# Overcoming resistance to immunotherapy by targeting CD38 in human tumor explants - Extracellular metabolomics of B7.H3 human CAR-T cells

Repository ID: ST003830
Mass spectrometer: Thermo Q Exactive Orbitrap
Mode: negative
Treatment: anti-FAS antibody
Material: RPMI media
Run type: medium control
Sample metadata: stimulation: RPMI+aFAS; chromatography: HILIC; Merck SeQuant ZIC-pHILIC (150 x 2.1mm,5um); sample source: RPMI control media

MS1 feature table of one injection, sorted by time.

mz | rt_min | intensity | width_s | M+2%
321.141 | 9.89 | 2.1e5 | 6 | -
186.040 | 9.91 | 1.8e6 | 10 | -
275.040 | 9.91 | 1.8e6 | 20 | -
411.058 | 9.91 | 4.0e5 | 18 | -
208.020 | 9.91 | 2.5e5 | 12 | -
189.040 | 9.95 | 4.8e5 | 14 | -
393.048 | 9.95 | 2.6e5 | 33 | -
117.036 | 9.95 | 2.6e5 | 7 | -
301.065 | 9.97 | 1.9e6 | 6 | -
267.072 | 9.97 | 3.6e5 | 14 | -
345.028 | 9.97 | 2.7e5 | 13 | -
197.958 | 9.97 | 2.3e5 | 47 | -
322.004 | 9.97 | 2.2e5 | 28 | -
239.115 | 9.97 | 2.1e5 | 10 | -
323.048 | 9.99 | 3.8e5 | 6 | -
257.125 | 9.99 | 3.5e5 | 17 | -
335.061 | 9.99 | 3.4e5 | 17 | -
243.062 | 9.99 | 3.4e5 | 9 | -
427.089 | 9.99 | 2.4e5 | 17 | -
282.993 | 9.99 | 2.4e5 | 37 | -
132.024 | 10.01 | 7.0e5 | 9 | -
132.037 | 10.01 | 3.9e5 | 12 | -
459.007 | 10.01 | 2.3e5 | 25 | -
160.061 | 10.03 | 1.5e6 | 12 | -
270.988 | 10.03 | 8.9e5 | 13 | -
278.051 | 10.03 | 4.0e5 | 13 | -
442.069 | 10.03 | 3.6e5 | 7 | -
303.023 | 10.03 | 3.3e5 | 9 | -
236.004 | 10.03 | 2.9e5 | 10 | -
432.083 | 10.03 | 2.5e5 | 16 | -
331.013 | 10.03 | 2.4e5 | 10 | -
175.047 | 10.05 | 1.4e6 | 9 | -
433.079 | 10.05 | 8.8e5 | 21 | -
172.010 | 10.05 | 6.0e5 | 12 | -
346.039 | 10.05 | 5.2e5 | 10 | -
169.986 | 10.05 | 4.0e5 | 12 | -
292.060 | 10.05 | 3.7e5 | 9 | -
330.066 | 10.05 | 3.3e5 | 9 | -
309.019 | 10.05 | 2.7e5 | 8 | -
89.035 | 10.05 | 2.6e5 | 8 | -
218.067 | 10.05 | 2.6e5 | 30 | -
130.087 | 10.07 | 2.3e6 | 76 | -
114.019 | 10.07 | 1.8e6 | 13 | -
224.023 | 10.07 | 4.7e5 | 10 | -
133.027 | 10.07 | 4.7e5 | 10 | -
309.031 | 10.07 | 4.6e5 | 9 | -
276.036 | 10.07 | 4.1e5 | 9 | -
374.053 | 10.07 | 3.8e5 | 30 | -
202.036 | 10.07 | 3.2e5 | 12 | -
407.083 | 10.07 | 2.8e5 | 39 | -
305.995 | 10.07 | 2.3e5 | 12 | -
169.014 | 10.07 | 2.2e5 | 53 | -
194.004 | 10.07 | 2.1e5 | 12 | -
307.047 | 10.09 | 4.6e5 | 10 | -
214.035 | 10.09 | 2.2e5 | 14 | -
346.007 | 10.11 | 1.2e6 | 15 | -
171.006 | 10.11 | 9.5e5 | 10 | -
351.074 | 10.11 | 8.5e5 | 14 | -
395.064 | 10.11 | 8.0e5 | 29 | -
455.085 | 10.11 | 7.6e5 | 8 | -
336.074 | 10.11 | 7.4e5 | 8 | -
377.053 | 10.11 | 4.6e5 | 29 | -
102.019 | 10.11 | 4.0e5 | 37 | -
272.041 | 10.11 | 3.6e5 | 23 | -
409.079 | 10.11 | 2.9e5 | 14 | -
474.095 | 10.11 | 2.6e5 | 7 | -
352.069 | 10.11 | 2.2e5 | 9 | -
454.088 | 10.11 | 2.2e5 | 6 | -
335.078 | 10.11 | 2.2e5 | 8 | -
423.985 | 10.11 | 2.1e5 | 13 | -
394.067 | 10.11 | 2.1e5 | 14 | -
319.076 | 10.13 | 2.2e6 | 9 | -
363.073 | 10.13 | 1.7e6 | 17 | -
229.011 | 10.13 | 5.8e5 | 10 | -
212.020 | 10.13 | 4.1e5 | 12 | -
306.063 | 10.13 | 3.6e5 | 9 | -
477.069 | 10.13 | 3.5e5 | 12 | -
345.011 | 10.13 | 3.4e5 | 13 | -
164.048 | 10.13 | 3.3e5 | 6 | -
274.056 | 10.13 | 3.1e5 | 30 | -
251.052 | 10.13 | 2.7e5 | 14 | -
333.074 | 10.13 | 2.5e5 | 8 | -
181.014 | 10.13 | 2.2e5 | 13 | -
338.090 | 10.13 | 2.2e5 | 9 | -
320.062 | 10.13 | 2.1e5 | 21 | -
221.030 | 10.13 | 2.0e5 | 35 | -
336.109 | 10.14 | 2.2e6 | 9 | -
119.035 | 10.14 | 2.2e6 | 38 | -
199.025 | 10.14 | 3.8e5 | 25 | -
381.030 | 10.14 | 3.3e5 | 20 | -
334.059 | 10.14 | 2.5e5 | 8 | -
341.058 | 10.14 | 2.5e5 | 10 | -
187.042 | 10.14 | 2.2e5 | 66 | -
218.030 | 10.16 | 2.5e6 | 45 | -
100.988 | 10.16 | 2.9e5 | 45 | -
450.106 | 10.16 | 2.1e5 | 10 | -
166.014 | 10.18 | 2.2e6 | 10 | -
329.120 | 10.18 | 3.6e5 | 12 | -
338.022 | 10.18 | 3.4e5 | 10 | -
164.062 | 10.18 | 3.0e5 | 16 | -
186.038 | 10.20 | 2.5e6 | 14 | -
351.102 | 10.20 | 2.3e6 | 10 | -
122.025 | 10.20 | 1.9e6 | 8 | -
100.985 | 10.20 | 1.4e6 | 66 | -
308.098 | 10.20 | 1.1e6 | 12 | -
256.046 | 10.20 | 8.0e5 | 12 | -
215.033 | 10.20 | 5.9e5 | 5 | -
164.063 | 10.20 | 4.3e5 | 17 | -
248.038 | 10.20 | 2.9e5 | 14 | -
285.095 | 10.20 | 2.7e5 | 13 | -
226.031 | 10.20 | 2.6e5 | 9 | -
173.957 | 10.20 | 2.5e5 | 62 | -
294.083 | 10.20 | 2.4e5 | 9 | -
310.078 | 10.20 | 2.4e5 | 7 | -
165.053 | 10.20 | 2.2e5 | 14 | -
127.999 | 10.22 | 1.4e6 | 58 | -
98.025 | 10.22 | 7.3e5 | 144 | -
243.014 | 10.22 | 3.6e5 | 15 | -
373.084 | 10.22 | 2.6e5 | 9 | -
166.998 | 10.22 | 2.1e5 | 9 | -
268.030 | 10.24 | 2.2e6 | 17 | -
337.041 | 10.24 | 1.9e6 | 17 | -
390.982 | 10.24 | 1.4e6 | 30 | -
267.033 | 10.24 | 5.9e5 | 16 | -
190.053 | 10.24 | 4.5e5 | 20 | -
442.962 | 10.24 | 2.9e5 | 13 | -
144.030 | 10.24 | 2.4e5 | 40 | -
227.019 | 10.26 | 2.2e5 | 10 | -
367.075 | 10.26 | 2.1e5 | 17 | -
371.047 | 10.28 | 4.1e5 | 22 | -
204.036 | 10.28 | 3.3e5 | 16 | -
262.056 | 10.28 | 2.4e5 | 15 | -
378.065 | 10.30 | 7.0e5 | 12 | -
316.065 | 10.30 | 6.5e5 | 10 | -
355.052 | 10.30 | 5.2e5 | 14 | -
396.076 | 10.30 | 3.3e5 | 9 | -
533.135 | 10.30 | 2.4e5 | 18 | -
117.014 | 10.30 | 2.1e5 | 8 | -
382.080 | 10.32 | 2.1e6 | 12 | -
208.028 | 10.32 | 9.3e5 | 17 | -
221.066 | 10.32 | 2.0e5 | 25 | -
219.051 | 10.34 | 7.0e5 | 10 | -
381.083 | 10.34 | 4.3e5 | 14 | -
468.958 | 10.36 | 3.6e5 | 15 | -
339.057 | 10.36 | 3.2e5 | 15 | -
274.002 | 10.36 | 3.1e5 | 16 | -
74.994 | 10.36 | 2.4e5 | 69 | -
378.052 | 10.36 | 2.3e5 | 8 | -
296.038 | 10.38 | 1.1e6 | 16 | -
147.022 | 10.38 | 4.5e5 | 25 | -
411.059 | 10.38 | 4.0e5 | 13 | -
96.985 | 10.38 | 2.5e5 | 83 | -
279.035 | 10.38 | 2.3e5 | 18 | -
347.042 | 10.39 | 1.0e6 | 16 | -
362.041 | 10.39 | 4.6e5 | 23 | -
363.037 | 10.41 | 1.4e6 | 25 | -
381.048 | 10.41 | 1.1e6 | 17 | -
365.053 | 10.41 | 9.8e5 | 22 | -
281.027 | 10.41 | 7.5e5 | 15 | -
340.125 | 10.41 | 6.7e5 | 5 | -
418.043 | 10.41 | 3.8e5 | 17 | -
351.037 | 10.41 | 3.6e5 | 15 | -
392.063 | 10.41 | 3.5e5 | 13 | -
436.053 | 10.41 | 3.4e5 | 13 | -
380.051 | 10.41 | 3.3e5 | 16 | -
619.038 | 10.41 | 3.1e5 | 14 | -
364.057 | 10.41 | 2.8e5 | 16 | -
637.048 | 10.41 | 2.6e5 | 8 | -
295.996 | 10.41 | 2.1e5 | 22 | -
192.973 | 10.41 | 2.1e5 | 6 | -
191.010 | 10.43 | 8.3e5 | 15 | -
397.043 | 10.43 | 5.9e5 | 21 | -
146.975 | 10.43 | 4.4e5 | 18 | -
173.026 | 10.43 | 3.7e5 | 18 | -
344.031 | 10.43 | 2.2e5 | 9 | -
191.090 | 10.43 | 2.2e5 | 20 | -
505.030 | 10.45 | 1.1e6 | 10 | -
96.977 | 10.45 | 9.8e5 | 32 | -
258.038 | 10.45 | 3.1e5 | 9 | -
235.026 | 10.45 | 3.0e5 | 10 | -
343.016 | 10.45 | 2.9e5 | 9 | -
346.046 | 10.45 | 2.8e5 | 23 | -
164.980 | 10.45 | 2.3e5 | 15 | -
523.041 | 10.45 | 2.1e5 | 12 | -
423.039 | 10.47 | 2.2e6 | 16 | -
217.016 | 10.47 | 2.0e6 | 20 | -
361.038 | 10.47 | 6.8e5 | 16 | -
250.986 | 10.47 | 3.6e5 | 20 | -
306.968 | 10.47 | 2.6e5 | 14 | -
435.058 | 10.47 | 2.2e5 | 6 | -
152.980 | 10.49 | 2.5e6 | 17 | -
487.020 | 10.49 | 1.7e6 | 16 | -
95.980 | 10.49 | 1.5e6 | 97 | -
405.029 | 10.49 | 1.5e6 | 17 | -
441.050 | 10.49 | 1.3e6 | 14 | -
343.028 | 10.49 | 1.2e6 | 17 | -
502.980 | 10.49 | 1.1e6 | 13 | -
216.019 | 10.49 | 5.4e5 | 17 | -
558.062 | 10.49 | 4.7e5 | 10 | -
103.028 | 10.49 | 3.9e5 | 25 | -
116.983 | 10.49 | 3.9e5 | 21 | -
461.023 | 10.49 | 3.6e5 | 14 | -
299.038 | 10.49 | 3.0e5 | 18 | -
188.986 | 10.49 | 2.8e5 | 15 | -
230.999 | 10.49 | 2.7e5 | 16 | -
101.020 | 10.49 | 2.6e5 | 24 | -
168.999 | 10.49 | 2.5e5 | 16 | -
263.017 | 10.49 | 2.3e5 | 15 | -
253.050 | 10.49 | 2.3e5 | 10 | -
294.993 | 10.51 | 2.3e6 | 21 | -
443.013 | 10.51 | 1.9e6 | 13 | -
76.970 | 10.51 | 1.9e6 | 98 | -
130.998 | 10.51 | 1.2e6 | 21 | -
313.004 | 10.51 | 9.0e5 | 18 | -
520.990 | 10.51 | 7.8e5 | 10 | -
245.030 | 10.51 | 7.2e5 | 14 | -
559.059 | 10.51 | 7.0e5 | 13 | -
319.047 | 10.51 | 4.9e5 | 22 | -
486.023 | 10.51 | 4.7e5 | 15 | -
251.017 | 10.51 | 3.9e5 | 16 | -
251.003 | 10.51 | 3.8e5 | 18 | -
312.007 | 10.51 | 3.7e5 | 15 | -
504.034 | 10.51 | 3.4e5 | 10 | -
301.018 | 10.51 | 3.1e5 | 16 | -
599.019 | 10.51 | 2.8e5 | 5 | -
513.016 | 10.51 | 2.4e5 | 9 | -
213.001 | 10.53 | 7.1e5 | 16 | -
293.997 | 10.53 | 6.5e5 | 18 | -
138.987 | 10.53 | 2.5e5 | 24 | -
506.033 | 10.53 | 2.3e5 | 10 | -
191.027 | 10.55 | 6.4e5 | 21 | -
341.072 | 10.55 | 3.7e5 | 28 | -
74.007 | 10.55 | 3.7e5 | 5 | -
475.007 | 10.55 | 3.2e5 | 6 | -
168.954 | 10.55 | 2.9e5 | 16 | -
439.012 | 10.55 | 2.5e5 | 15 | -
446.074 | 10.55 | 2.2e5 | 8 | -
453.025 | 10.57 | 1.1e6 | 7 | -
387.054 | 10.57 | 8.8e5 | 8 | -
501.023 | 10.57 | 6.2e5 | 7 | -
391.012 | 10.57 | 5.9e5 | 10 | -
147.025 | 10.57 | 5.8e5 | 17 | -
166.044 | 10.57 | 5.3e5 | 21 | -
471.036 | 10.57 | 4.9e5 | 8 | -
413.033 | 10.57 | 3.9e5 | 6 | -
294.083 | 10.57 | 3.6e5 | 8 | -
129.013 | 10.57 | 2.7e5 | 24 | -
206.996 | 10.57 | 2.5e5 | 10 | -
233.077 | 10.57 | 2.4e5 | 9 | -
194.027 | 10.57 | 2.4e5 | 18 | -
421.023 | 10.57 | 2.3e5 | 7 | -
310.988 | 10.57 | 2.3e5 | 6 | -
156.066 | 10.57 | 2.1e5 | 58 | -
247.030 | 10.59 | 2.2e6 | 10 | -
431.043 | 10.59 | 8.7e5 | 9 | -
86.025 | 10.59 | 6.2e5 | 20 | -
276.972 | 10.59 | 5.5e5 | 8 | -
208.046 | 10.59 | 5.5e5 | 17 | -
440.997 | 10.59 | 5.1e5 | 7 | -
228.051 | 10.59 | 5.1e5 | 10 | -
228.996 | 10.59 | 4.3e5 | 8 | -
369.043 | 10.59 | 4.1e5 | 6 | -
439.029 | 10.59 | 2.5e5 | 7 | -
449.054 | 10.59 | 2.4e5 | 8 | -
185.045 | 10.59 | 2.3e5 | 25 | -
183.030 | 10.59 | 2.2e5 | 9 | -
243.008 | 10.59 | 2.2e5 | 9 | -
153.980 | 10.59 | 2.1e5 | 7 | -
151.984 | 10.61 | 2.4e6 | 10 | -
175.984 | 10.61 | 9.7e5 | 13 | -
240.015 | 10.61 | 9.1e5 | 12 | -
399.042 | 10.61 | 8.6e5 | 10 | -
417.052 | 10.61 | 5.9e5 | 8 | -
117.997 | 10.61 | 3.7e5 | 8 | -
131.994 | 10.61 | 2.8e5 | 13 | -
424.041 | 10.62 | 1.9e6 | 13 | -
429.058 | 10.62 | 1.9e6 | 5 | -
358.975 | 10.62 | 1.1e6 | 6 | -
310.978 | 10.62 | 5.4e5 | 5 | -
230.967 | 10.62 | 3.5e5 | 8 | -
265.056 | 10.62 | 3.0e5 | 10 | -
249.026 | 10.62 | 2.7e5 | 14 | -
379.032 | 10.64 | 1.0e6 | 24 | -
423.022 | 10.64 | 9.4e5 | 8 | -
330.953 | 10.64 | 5.6e5 | 7 | -
248.978 | 10.64 | 4.0e5 | 5 | -
422.026 | 10.64 | 3.9e5 | 7 | -
374.960 | 10.64 | 3.8e5 | 10 | -
456.953 | 10.64 | 3.7e5 | 7 | -
366.974 | 10.64 | 3.5e5 | 7 | -
408.956 | 10.64 | 3.5e5 | 6 | -
189.021 | 10.64 | 3.4e5 | 10 | -
378.036 | 10.64 | 3.2e5 | 6 | -
434.970 | 10.66 | 4.2e5 | 7 | -
117.036 | 10.66 | 3.0e5 | 13 | -
361.022 | 10.66 | 2.5e5 | 23 | -
118.998 | 10.66 | 2.4e5 | 36 | -
251.040 | 10.66 | 2.2e5 | 7 | -
304.991 | 10.68 | 7.4e5 | 8 | -
245.006 | 10.68 | 7.2e5 | 10 | -
312.977 | 10.68 | 7.2e5 | 8 | -
295.986 | 10.68 | 5.6e5 | 10 | -
393.963 | 10.68 | 4.5e5 | 8 | -
200.943 | 10.68 | 3.3e5 | 29 | -
242.030 | 10.68 | 3.3e5 | 19 | -
176.950 | 10.68 | 2.8e5 | 8 | -
283.264 | 10.68 | 2.2e5 | 29 | -
194.935 | 10.70 | 1.3e6 | 9 | -
110.025 | 10.70 | 1.1e6 | 38 | -
176.926 | 10.70 | 8.8e5 | 9 | -
136.962 | 10.70 | 5.6e5 | 22 | -
154.998 | 10.70 | 4.1e5 | 20 | -
143.108 | 10.70 | 3.0e5 | 366 | -
504.969 | 10.70 | 2.4e5 | 5 | -
136.949 | 10.72 | 5.8e5 | 23 | -
232.902 | 10.72 | 5.2e5 | 15 | -
410.919 | 10.72 | 5.2e5 | 6 | -
202.932 | 10.72 | 5.2e5 | 13 | -
256.910 | 10.72 | 4.7e5 | 9 | -
252.924 | 10.72 | 4.5e5 | 29 | -
371.026 | 10.72 | 3.4e5 | 19 | -
572.790 | 10.72 | 2.8e5 | 8 | -
610.801 | 10.74 | 2.2e6 | 16 | -
198.918 | 10.74 | 1.8e6 | 15 | -
316.869 | 10.74 | 1.5e6 | 9 | -
140.976 | 10.74 | 1.4e6 | 13 | -
412.869 | 10.74 | 1.4e6 | 12 | -
496.862 | 10.74 | 1.2e6 | 13 | -
294.927 | 10.74 | 1.0e6 | 9 | -
618.787 | 10.74 | 6.1e5 | 9 | -
608.836 | 10.74 | 5.9e5 | 12 | -
172.025 | 10.74 | 5.6e5 | 12 | -
360.876 | 10.74 | 4.8e5 | 9 | -
782.811 | 10.74 | 4.6e5 | 9 | -
538.818 | 10.74 | 4.4e5 | 10 | -
216.916 | 10.74 | 4.3e5 | 14 | -
308.057 | 10.74 | 4.0e5 | 9 | -
706.815 | 10.74 | 3.7e5 | 12 | -
80.963 | 10.74 | 3.1e5 | 16 | -
526.832 | 10.74 | 2.4e5 | 8 | -
180.952 | 10.74 | 2.1e5 | 21 | -
132.946 | 10.76 | 2.3e6 | 12 | -
488.877 | 10.76 | 2.2e6 | 9 | -
586.854 | 10.76 | 1.6e6 | 9 | -
88.988 | 10.76 | 1.4e6 | 17 | -
428.856 | 10.76 | 8.6e5 | 12 | -
684.834 | 10.76 | 8.4e5 | 7 | -
296.869 | 10.76 | 7.3e5 | 8 | -
514.825 | 10.76 | 6.9e5 | 13 | -
732.724 | 10.76 | 6.0e5 | 9 | -
255.912 | 10.76 | 6.0e5 | 10 | -
634.746 | 10.76 | 5.6e5 | 6 | -
122.966 | 10.76 | 5.3e5 | 8 | -
300.909 | 10.76 | 5.1e5 | 10 | -
426.819 | 10.76 | 3.9e5 | 10 | -
139.980 | 10.76 | 3.7e5 | 10 | -
126.019 | 10.76 | 2.7e5 | 25 | -
259.022 | 10.76 | 2.7e5 | 13 | -
716.764 | 10.76 | 2.6e5 | 12 | -
238.899 | 10.76 | 2.5e5 | 8 | -
518.819 | 10.76 | 2.2e5 | 9 | -
376.836 | 10.76 | 2.2e5 | 7 | -
146.065 | 10.76 | 2.1e5 | 17 | -
194.955 | 10.78 | 1.9e6 | 9 | -
176.944 | 10.78 | 1.4e6 | 10 | -
510.860 | 10.78 | 1.2e6 | 15 | -
394.846 | 10.78 | 1.1e6 | 9 | -
103.003 | 10.78 | 1.0e6 | 15 | -
134.943 | 10.78 | 8.0e5 | 10 | -
474.813 | 10.78 | 7.8e5 | 9 | -
330.879 | 10.78 | 7.5e5 | 15 | -
554.780 | 10.78 | 6.5e5 | 6 | -
175.946 | 10.78 | 6.2e5 | 15 | -
237.902 | 10.78 | 4.5e5 | 7 | -
436.828 | 10.78 | 4.4e5 | 19 | -
432.856 | 10.78 | 4.1e5 | 12 | -
280.909 | 10.78 | 2.9e5 | 15 | -
386.974 | 10.78 | 2.7e5 | 8 | -
137.024 | 10.78 | 2.7e5 | 20 | -
256.917 | 10.78 | 2.6e5 | 9 | -
154.014 | 10.78 | 2.4e5 | 17 | -
196.061 | 10.78 | 2.3e5 | 16 | -
220.943 | 10.78 | 2.2e5 | 14 | -
314.880 | 10.80 | 1.6e6 | 12 | -
397.890 | 10.80 | 9.2e5 | 14 | -
513.822 | 10.80 | 8.2e5 | 13 | -
118.951 | 10.80 | 8.1e5 | 29 | -
652.757 | 10.80 | 7.0e5 | 10 | -
458.853 | 10.80 | 5.0e5 | 21 | -
276.885 | 10.80 | 4.6e5 | 6 | -
175.025 | 10.80 | 4.4e5 | 16 | -
156.936 | 10.80 | 4.3e5 | 10 | -
495.866 | 10.80 | 3.6e5 | 9 | -
176.951 | 10.80 | 3.5e5 | 6 | -
296.895 | 10.80 | 3.2e5 | 9 | -
184.061 | 10.80 | 3.0e5 | 20 | -
138.056 | 10.80 | 2.6e5 | 30 | -
407.083 | 10.80 | 2.3e5 | 22 | -
96.973 | 10.82 | 1.9e6 | 12 | -
127.003 | 10.82 | 6.7e5 | 37 | -
